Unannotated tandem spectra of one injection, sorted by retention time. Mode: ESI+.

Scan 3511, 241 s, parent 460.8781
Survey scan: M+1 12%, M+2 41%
|M/Z|Abund [%]|
|---:|---:|
|136.936|51|
|166.949|100|
|234.916|6|

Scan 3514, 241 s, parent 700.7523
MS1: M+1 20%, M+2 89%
|M/Z|Abund [%]|
|---:|---:|
|112.894|14|
|136.941|11|
|166.942|6|
|178.882|6|
|210.872|6|
|234.918|46|
|264.917|6|
|278.928|9|
|278.958|11|
|308.848|100|
|308.946|6|
|308.959|6|
|332.908|42|
|346.920|11|
|346.936|11|
|406.823|50|
|406.866|8|
|406.937|18|
|444.892|17|
|444.933|9|
|482.855|11|
|504.787|9|

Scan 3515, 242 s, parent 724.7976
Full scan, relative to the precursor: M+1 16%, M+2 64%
|M/Z|Abund [%]|
|---:|---:|
|136.938|4|
|234.916|26|
|332.892|100|
|430.872|17|
|528.857|5|

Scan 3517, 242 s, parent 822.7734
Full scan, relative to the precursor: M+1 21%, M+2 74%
|M/Z|Abund [%]|
|---:|---:|
|136.940|4|
|234.918|21|
|332.900|100|
|430.872|38|
|528.847|52|
|626.819|4|

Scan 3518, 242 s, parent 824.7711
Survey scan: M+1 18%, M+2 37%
|M/Z|Abund [%]|
|---:|---:|
|136.940|5|
|138.938|3|
|234.922|21|
|236.908|8|
|331.870|3|
|332.895|100|
|333.896|5|
|334.887|82|
|372.827|6|
|402.817|3|
|402.845|3|
|430.872|26|
|432.855|25|
|470.774|3|
|470.799|6|
|470.829|5|
|528.825|27|
|528.854|35|
|530.849|45|
|568.779|6|
|568.799|8|
|628.847|6|

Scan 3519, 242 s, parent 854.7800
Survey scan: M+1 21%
|M/Z|Abund [%]|
|---:|---:|
|234.920|28|
|266.917|17|
|332.890|100|
|334.893|72|
|362.899|84|
|364.896|53|
|430.860|28|
|430.869|28|
|432.849|28|
|460.872|28|
|462.878|44|
|528.821|17|
|528.841|23|
|528.860|28|
|530.862|53|
|558.846|23|
|558.859|54|
|560.834|94|
|560.867|86|
|598.790|23|
|628.826|17|
|658.825|17|

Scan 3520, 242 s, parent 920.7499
|M/Z|Abund [%]|
|---:|---:|
|234.916|12|
|332.900|67|
|430.881|37|
|528.850|100|
|626.759|3|
|626.823|43|
|724.765|3|
|724.807|3|

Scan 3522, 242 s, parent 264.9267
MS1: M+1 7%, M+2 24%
|M/Z|Abund [%]|
|---:|---:|
|122.063|19|
|166.938|19|
|166.965|100|

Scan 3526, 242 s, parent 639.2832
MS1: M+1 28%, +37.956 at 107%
|M/Z|Abund [%]|
|---:|---:|
|114.890|3|
|136.940|8|
|166.960|5|
|176.875|3|
|234.912|3|
|280.966|3|
|298.980|8|
|298.997|13|
|341.282|3|
|341.306|3|
|361.262|3|
|459.187|3|
|459.214|5|
|459.236|5|
|621.255|5|
|621.301|3|
|637.301|3|
|639.286|100|

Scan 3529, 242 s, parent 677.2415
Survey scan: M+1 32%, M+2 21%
|M/Z|Abund [%]|
|---:|---:|
|136.940|3|
|138.937|1|
|176.879|1|
|234.905|3|
|236.904|2|
|236.923|1|
|284.793|1|
|308.830|1|
|308.848|1|
|318.935|11|
|320.931|2|
|320.956|2|
|332.887|2|
|334.890|2|
|334.918|2|
|346.931|2|
|364.901|1|
|497.157|7|
|497.179|21|
|497.235|3|
|675.101|2|
|677.239|100|

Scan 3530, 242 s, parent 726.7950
|M/Z|Abund [%]|
|---:|---:|
|136.936|13|
|176.875|9|
|234.918|50|
|236.915|22|
|332.897|100|
|333.893|3|
|334.887|96|
|372.835|9|
|402.839|3|
|430.863|13|
|432.869|23|
|470.814|4|
|528.841|3|
|528.860|3|
|530.843|12|

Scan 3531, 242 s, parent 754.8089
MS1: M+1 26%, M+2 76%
|M/Z|Abund [%]|
|---:|---:|
|136.940|9|
|166.947|13|
|234.914|42|
|264.921|18|
|331.867|4|
|332.897|100|
|361.764|4|
|362.909|100|
|430.866|26|
|430.886|14|
|460.890|30|
|528.847|12|
|528.866|7|
|558.869|27|
|558.912|4|

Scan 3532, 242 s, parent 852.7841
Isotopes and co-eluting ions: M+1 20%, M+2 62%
|M/Z|Abund [%]|
|---:|---:|
|234.907|15|
|234.920|20|
|264.926|9|
|332.902|100|
|362.909|81|
|430.857|39|
|460.878|51|
|528.847|55|
|558.859|82|
|626.809|9|
|626.840|9|
|656.821|6|
|656.846|18|

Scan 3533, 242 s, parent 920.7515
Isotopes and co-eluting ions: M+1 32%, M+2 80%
|M/Z|Abund [%]|
|---:|---:|
|234.914|8|
|332.890|57|
|430.863|31|
|528.844|100|
|626.833|46|

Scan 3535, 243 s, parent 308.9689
|M/Z|Abund [%]|
|---:|---:|
|112.895|100|
|136.943|10|

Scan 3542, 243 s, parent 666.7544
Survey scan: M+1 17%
|M/Z|Abund [%]|
|---:|---:|
|136.945|4|
|166.958|4|
|176.875|100|
|234.914|8|
|272.885|4|
|310.831|4|
|312.846|6|
|332.887|6|
|334.895|4|
|334.905|4|
|370.868|4|
|372.819|46|
|470.817|12|

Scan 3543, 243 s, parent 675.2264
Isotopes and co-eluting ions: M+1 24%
|M/Z|Abund [%]|
|---:|---:|
|168.943|2|
|176.868|2|
|234.914|5|
|234.924|3|
|282.859|2|
|318.940|8|
|332.882|2|
|378.927|2|
|495.169|22|
|673.120|3|
|675.225|100|

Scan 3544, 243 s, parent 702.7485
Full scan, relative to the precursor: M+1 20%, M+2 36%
|M/Z|Abund [%]|
|---:|---:|
|136.940|8|
|176.868|8|
|212.864|8|
|212.876|11|
|234.918|28|
|236.919|17|
|308.855|27|
|310.844|100|
|332.892|34|
|334.882|19|
|334.905|22|
|348.918|8|
|406.815|11|
|406.832|15|
|406.934|11|
|408.832|39|
|408.937|11|
|408.972|17|
|446.886|19|
|484.848|11|
|506.781|13|
|506.819|11|

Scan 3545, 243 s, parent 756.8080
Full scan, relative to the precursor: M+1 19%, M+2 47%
|M/Z|Abund [%]|
|---:|---:|
|166.958|15|
|176.875|15|
|234.924|28|
|236.919|31|
|264.928|18|
|266.933|15|
|332.887|100|
|334.890|63|
|362.909|53|
|364.901|41|
|372.825|11|
|402.845|11|
|430.866|11|
|432.875|19|
|460.863|11|
|460.896|22|
|462.862|15|
|462.880|15|
|530.843|15|
|530.865|11|
|560.837|11|
|560.864|18|

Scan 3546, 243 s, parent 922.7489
|M/Z|Abund [%]|
|---:|---:|
|234.918|11|
|236.912|5|
|332.890|45|
|334.895|28|
|336.881|4|
|372.827|5|
|372.838|4|
|430.881|30|
|432.875|16|
|470.799|5|
|470.823|4|
|528.847|79|
|529.827|4|
|529.849|7|
|530.853|100|
|568.772|5|
|568.802|5|
|626.809|28|
|627.829|4|
|628.816|54|
|666.737|5|
|666.806|4|

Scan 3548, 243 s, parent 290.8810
|M/Z|Abund [%]|
|---:|---:|
|94.646|6|
|94.932|100|

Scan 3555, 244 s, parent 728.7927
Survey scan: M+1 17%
|M/Z|Abund [%]|
|---:|---:|
|136.946|6|
|138.933|6|
|176.871|8|
|178.865|4|
|234.920|31|
|236.908|29|
|238.913|10|
|332.889|55|
|333.877|4|
|333.903|4|
|334.897|100|
|335.896|6|
|336.891|25|
|372.827|8|
|374.835|14|
|430.857|8|
|432.872|18|
|432.901|14|
|434.865|16|
|530.846|10|
|532.826|6|
|532.855|6|

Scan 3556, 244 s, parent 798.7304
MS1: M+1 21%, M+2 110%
|M/Z|Abund [%]|
|---:|---:|
|234.918|24|
|234.931|20|
|308.842|100|
|332.879|53|
|406.831|63|
|406.956|35|
|444.906|30|
|482.860|24|
|504.799|92|
|504.900|15|
|504.919|15|
|528.844|15|
|528.882|15|
|542.883|53|
|542.906|24|
|580.819|56|
|580.867|24|
|602.761|20|
|602.782|15|
|640.867|20|
|678.819|26|
|678.833|27|

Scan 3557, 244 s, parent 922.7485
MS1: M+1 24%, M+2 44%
|M/Z|Abund [%]|
|---:|---:|
|234.911|7|
|236.921|7|
|332.895|64|
|333.898|4|
|334.892|26|
|430.880|18|
|432.872|20|
|470.786|4|
|528.850|75|
|529.852|4|
|530.842|100|
|568.815|4|
|626.829|27|
|628.829|45|
|666.783|4|

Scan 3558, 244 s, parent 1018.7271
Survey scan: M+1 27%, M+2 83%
|M/Z|Abund [%]|
|---:|---:|
|332.897|29|
|430.869|17|
|528.847|97|
|626.833|100|
|724.825|9|
|822.789|4|

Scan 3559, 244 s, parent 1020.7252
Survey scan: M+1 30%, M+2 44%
|M/Z|Abund [%]|
|---:|---:|
|332.895|26|
|334.887|19|
|430.866|11|
|432.857|6|
|432.904|5|
|528.847|46|
|528.866|31|
|530.846|57|
|626.822|36|
|627.818|4|
|628.815|100|
|724.787|5|
|724.848|4|
|726.775|6|
|824.746|4|
|824.794|4|

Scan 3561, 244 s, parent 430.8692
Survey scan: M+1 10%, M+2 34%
|M/Z|Abund [%]|
|---:|---:|
|136.943|100|
|234.922|6|

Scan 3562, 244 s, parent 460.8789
|M/Z|Abund [%]|
|---:|---:|
|136.940|72|
|166.949|100|
|234.909|12|

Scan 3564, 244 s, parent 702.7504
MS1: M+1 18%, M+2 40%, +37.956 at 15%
|M/Z|Abund [%]|
|---:|---:|
|112.894|11|
|114.894|8|
|136.933|11|
|176.875|11|
|210.865|11|
|234.914|46|
|236.910|23|
|308.840|76|
|310.851|100|
|332.897|31|
|334.892|19|
|348.912|8|
|398.917|8|
|406.812|8|
|406.931|8|
|406.962|11|
|408.824|38|
|408.963|11|
|446.900|11|
|484.870|11|
|506.803|17|
|544.888|11|

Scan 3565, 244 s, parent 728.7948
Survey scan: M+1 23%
|M/Z|Abund [%]|
|---:|---:|
|136.946|4|
|176.866|4|
|234.911|15|
|236.917|30|
|238.915|8|
|332.887|33|
|334.892|100|
|336.888|28|
|336.922|4|
|372.835|6|
|374.829|6|
|430.863|4|
|432.866|20|
|434.874|8|
|472.807|4|
|530.833|7|
|530.849|4|
|532.845|7|

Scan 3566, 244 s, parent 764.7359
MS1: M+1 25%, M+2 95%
|M/Z|Abund [%]|
|---:|---:|
|136.945|6|
|176.869|33|
|234.914|11|
|234.929|6|
|236.934|6|
|274.864|6|
|310.839|6|
|332.884|9|
|332.897|6|
|334.900|6|
|372.832|100|
|470.801|37|
|568.768|9|
|568.792|6|
|568.805|9|

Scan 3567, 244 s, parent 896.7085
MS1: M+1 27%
|M/Z|Abund [%]|
|---:|---:|
|112.898|3|
|234.905|3|
|234.922|14|
|308.847|27|
|332.882|27|
|332.925|3|
|334.874|3|
|406.823|35|
|430.866|14|
|430.889|14|
|430.909|7|
|504.796|100|
|528.840|28|
|528.902|7|
|542.879|7|
|580.836|7|
|602.778|73|
|626.791|7|
|640.828|7|
|640.878|7|
|678.797|17|
|700.722|7|

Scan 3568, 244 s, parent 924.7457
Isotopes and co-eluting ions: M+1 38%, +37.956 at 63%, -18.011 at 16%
|M/Z|Abund [%]|
|---:|---:|
|136.941|8|
|234.911|8|
|236.899|8|
|332.887|46|
|334.882|51|
|334.915|20|
|336.883|16|
|336.898|8|
|430.863|20|
|432.875|38|
|434.851|8|
|434.871|16|
|434.889|12|
|528.856|51|
|529.849|8|
|530.836|100|
|532.858|55|
|626.819|12|
|626.843|12|
|626.865|12|
|628.836|37|
|630.825|49|

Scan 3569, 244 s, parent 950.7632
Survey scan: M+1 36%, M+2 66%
|M/Z|Abund [%]|
|---:|---:|
|234.914|6|
|264.928|6|
|332.907|35|
|362.898|26|
|430.869|37|
|460.863|15|
|460.902|15|
|528.847|47|
|530.833|6|
|558.689|6|
|558.855|100|
|558.875|67|
|558.895|45|
|626.777|6|
|626.801|50|
|626.833|28|
|656.835|48|

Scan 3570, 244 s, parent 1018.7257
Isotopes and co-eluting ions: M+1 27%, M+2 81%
|M/Z|Abund [%]|
|---:|---:|
|234.905|3|
|234.922|8|
|332.895|23|
|430.872|19|
|528.853|100|
|626.826|92|
|724.806|8|
|822.765|5|
|822.814|5|

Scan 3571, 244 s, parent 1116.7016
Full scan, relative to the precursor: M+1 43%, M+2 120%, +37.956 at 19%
|M/Z|Abund [%]|
|---:|---:|
|234.916|5|
|332.902|12|
|430.845|3|
|430.863|6|
|430.895|3|
|528.856|37|
|626.822|100|
|724.791|25|
|822.749|21|
|920.683|3|
|920.725|12|
|920.789|8|
|920.857|3|
|1018.701|3|

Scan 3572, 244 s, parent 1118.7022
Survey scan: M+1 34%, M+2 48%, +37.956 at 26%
|M/Z|Abund [%]|
|---:|---:|
|234.924|5|
|332.871|5|
|332.892|10|
|334.879|5|
|430.869|10|
|528.831|26|
|528.860|32|
|530.849|34|
|530.875|14|
|626.840|61|
|628.822|100|
|724.776|10|
|724.859|8|
|726.771|32|
|726.805|34|
|822.749|14|
|822.806|13|
|824.758|30|
|824.802|31|
|920.742|8|
|922.722|10|
|922.777|18|

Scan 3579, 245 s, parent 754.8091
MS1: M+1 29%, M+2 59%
|M/Z|Abund [%]|
|---:|---:|
|136.933|6|
|166.954|11|
|234.913|31|
|264.916|10|
|332.899|73|
|362.903|100|
|430.871|20|
|430.921|4|
|460.847|6|
|460.874|22|
|528.814|4|
|528.849|8|
|558.825|6|
|558.868|11|

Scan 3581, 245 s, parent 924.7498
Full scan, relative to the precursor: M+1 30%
|M/Z|Abund [%]|
|---:|---:|
|136.936|8|
|234.911|11|
|236.908|8|
|236.929|8|
|332.892|63|
|334.884|59|
|336.901|19|
|430.845|8|
|430.874|11|
|432.874|36|
|434.844|19|
|434.876|11|
|528.849|47|
|529.832|8|
|529.852|11|
|530.855|100|
|532.832|88|
|532.858|90|
|626.846|15|
|628.832|54|
|628.874|15|
|630.825|53|

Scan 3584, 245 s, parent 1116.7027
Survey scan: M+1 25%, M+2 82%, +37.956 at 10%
|M/Z|Abund [%]|
|---:|---:|
|234.907|4|
|332.887|7|
|430.871|10|
|528.833|46|
|626.762|11|
|626.832|100|
|628.832|4|
|724.806|24|
|724.862|4|
|822.781|23|
|920.763|17|
|920.801|8|
|1018.709|4|
|1018.740|4|

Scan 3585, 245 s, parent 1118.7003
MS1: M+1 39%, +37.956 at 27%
|M/Z|Abund [%]|
|---:|---:|
|234.916|5|
|332.902|20|
|334.879|7|
|334.902|7|
|430.845|5|
|432.860|5|
|432.874|5|
|528.846|47|
|529.858|5|
|530.848|36|
|626.829|69|
|627.849|9|
|628.822|100|
|724.764|9|
|724.791|21|
|726.805|26|
|822.744|9|
|822.769|11|
|824.785|36|
|920.758|9|
|920.810|9|
|922.764|20|

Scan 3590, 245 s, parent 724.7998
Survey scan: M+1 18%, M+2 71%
|M/Z|Abund [%]|
|---:|---:|
|136.943|4|
|234.920|27|
|332.897|100|
|430.874|14|
|528.846|5|

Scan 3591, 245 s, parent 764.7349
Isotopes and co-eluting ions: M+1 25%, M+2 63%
|M/Z|Abund [%]|
|---:|---:|
|176.873|60|
|234.922|11|
|308.842|6|
|332.902|14|
|334.895|8|
|370.851|6|
|372.838|100|
|430.868|6|
|430.889|6|
|470.822|50|
|504.802|6|
|508.794|6|
|568.764|20|
|568.785|11|
|568.815|6|

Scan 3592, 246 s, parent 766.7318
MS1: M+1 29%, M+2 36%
|M/Z|Abund [%]|
|---:|---:|
|176.877|43|
|178.876|28|
|234.909|11|
|236.908|11|
|274.845|6|
|308.835|6|
|332.879|6|
|332.899|6|
|372.821|100|
|372.859|16|
|373.837|6|
|374.821|80|
|374.862|11|
|430.862|6|
|470.810|44|
|470.844|11|
|472.797|61|
|472.852|6|
|510.717|6|
|568.781|6|
|570.770|17|

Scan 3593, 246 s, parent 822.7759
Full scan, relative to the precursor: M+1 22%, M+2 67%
|M/Z|Abund [%]|
|---:|---:|
|234.922|12|
|332.892|100|
|430.868|30|
|528.846|39|
|626.822|4|

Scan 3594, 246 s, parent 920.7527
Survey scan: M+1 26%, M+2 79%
|M/Z|Abund [%]|
|---:|---:|
|234.920|5|
|332.889|37|
|430.865|18|
|528.846|100|
|626.822|34|

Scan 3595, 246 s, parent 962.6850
|M/Z|Abund [%]|
|---:|---:|
|234.920|13|
|332.863|4|
|332.892|13|
|332.907|4|
|334.913|9|
|372.827|13|
|470.804|17|
|472.797|13|
|472.834|9|
|528.824|13|
|528.856|17|
|528.882|9|
|568.754|25|
|568.798|44|
|570.790|38|
|626.829|9|
|666.754|35|
|668.758|100|
|764.716|13|
|766.695|22|
|766.734|35|
|864.693|9|

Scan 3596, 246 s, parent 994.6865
|M/Z|Abund [%]|
|---:|---:|
|308.850|8|
|308.859|8|
|332.892|11|
|406.820|6|
|406.848|4|
|430.857|6|
|430.889|6|
|504.758|8|
|504.802|29|
|528.843|16|
|602.785|100|
|626.794|6|
|626.850|10|
|678.796|6|
|700.706|8|
|700.777|14|
|798.690|4|
|798.722|16|
|798.734|10|
|874.792|4|
|896.686|4|

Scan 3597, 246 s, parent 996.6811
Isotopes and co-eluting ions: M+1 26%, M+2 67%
|M/Z|Abund [%]|
|---:|---:|
|234.922|6|
|308.835|6|
|332.889|13|
|334.876|13|
|406.837|10|
|408.820|6|
|504.799|18|
|506.815|46|
|528.843|21|
|528.882|13|
|530.839|13|
|530.861|10|
|602.771|39|
|604.777|100|
|626.801|13|
|626.832|16|
|628.818|10|
|680.811|16|
|700.751|13|
|702.761|27|
|800.717|13|
|800.769|16|

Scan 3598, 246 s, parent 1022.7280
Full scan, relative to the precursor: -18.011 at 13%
|M/Z|Abund [%]|
|---:|---:|
|234.928|5|
|332.881|16|
|332.899|27|
|334.889|19|
|430.865|8|
|430.877|8|
|432.842|10|
|432.871|19|
|434.871|10|
|528.856|28|
|530.861|65|
|531.836|10|
|532.848|27|
|626.839|16|
|626.874|10|
|627.821|10|
|628.829|100|
|630.828|46|
|726.789|8|
|728.776|10|
|728.821|8|
|826.772|8|

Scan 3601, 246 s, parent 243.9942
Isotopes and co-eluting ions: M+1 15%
|M/Z|Abund [%]|
|---:|---:|
|40.963|100|

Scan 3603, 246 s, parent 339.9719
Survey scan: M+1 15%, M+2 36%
|M/Z|Abund [%]|
|---:|---:|
|55.053|10|
|241.991|100|

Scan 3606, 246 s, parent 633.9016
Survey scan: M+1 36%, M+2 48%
|M/Z|Abund [%]|
|---:|---:|
|136.936|6|
|234.915|10|
|236.908|6|
|238.906|3|
|238.919|3|
|241.998|100|
|332.894|3|
|334.894|3|
|339.974|18|
|437.965|8|

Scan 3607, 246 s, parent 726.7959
|M/Z|Abund [%]|
|---:|---:|
|136.938|9|
|234.918|38|
|236.916|21|
|332.897|100|
|334.892|90|
|372.824|5|
|430.868|12|
|432.880|14|
|530.845|8|

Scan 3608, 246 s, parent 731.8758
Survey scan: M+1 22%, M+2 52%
|M/Z|Abund [%]|
|---:|---:|
|234.920|15|
|241.998|83|
|332.894|12|
|334.892|5|
|339.977|47|
|437.950|100|
|535.921|4|

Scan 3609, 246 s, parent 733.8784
|M/Z|Abund [%]|
|---:|---:|
|136.938|13|
|234.909|14|
|234.926|14|
|236.903|8|
|236.925|5|
|242.000|97|
|242.996|5|
|243.998|41|
|332.902|19|
|332.917|5|
|334.899|14|
|334.915|5|
|339.972|75|
|340.975|8|
|341.978|33|
|437.944|78|
|438.950|8|
|439.943|100|
|477.886|5|
|477.907|5|
|535.930|5|
|537.913|8|

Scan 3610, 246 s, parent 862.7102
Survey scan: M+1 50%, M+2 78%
|M/Z|Abund [%]|
|---:|---:|
|176.884|15|
|234.907|7|
|234.928|15|
|241.980|7|
|242.004|4|
|332.871|4|
|332.904|11|
|334.876|4|
|372.832|56|
|375.398|4|
|432.865|7|
|437.947|4|
|439.958|7|
|470.798|100|
|506.777|4|
|508.823|4|
|528.843|7|
|530.829|4|
|568.778|93|
|666.753|39|
|666.830|7|
|764.711|7|

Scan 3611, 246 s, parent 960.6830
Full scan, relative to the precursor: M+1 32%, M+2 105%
|M/Z|Abund [%]|
|---:|---:|
|234.905|4|
|236.912|4|
|332.894|4|
|372.816|11|
|470.810|19|
|528.862|9|
|568.774|53|
|568.838|4|
|628.842|4|
|666.779|100|
|764.742|41|
|862.702|4|

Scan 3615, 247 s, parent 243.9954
|M/Z|Abund [%]|
|---:|---:|
|40.964|100|

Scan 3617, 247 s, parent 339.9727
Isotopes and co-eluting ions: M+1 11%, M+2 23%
|M/Z|Abund [%]|
|---:|---:|
|112.892|4|
|241.231|4|
|242.004|100|

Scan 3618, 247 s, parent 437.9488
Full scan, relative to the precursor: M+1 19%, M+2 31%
|M/Z|Abund [%]|
|---:|---:|
|242.000|100|

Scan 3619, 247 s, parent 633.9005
|M/Z|Abund [%]|
|---:|---:|
|136.939|4|
|234.913|8|
|241.998|100|
|339.974|19|
|437.967|5|

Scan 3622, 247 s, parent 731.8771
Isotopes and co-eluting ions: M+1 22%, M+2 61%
|M/Z|Abund [%]|
|---:|---:|
|234.918|13|
|241.998|77|
|332.899|16|
|339.972|50|
|437.947|100|
|535.911|4|

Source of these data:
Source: Homo sapiens
Mass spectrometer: ABI Sciex 6600 TripleTOF
This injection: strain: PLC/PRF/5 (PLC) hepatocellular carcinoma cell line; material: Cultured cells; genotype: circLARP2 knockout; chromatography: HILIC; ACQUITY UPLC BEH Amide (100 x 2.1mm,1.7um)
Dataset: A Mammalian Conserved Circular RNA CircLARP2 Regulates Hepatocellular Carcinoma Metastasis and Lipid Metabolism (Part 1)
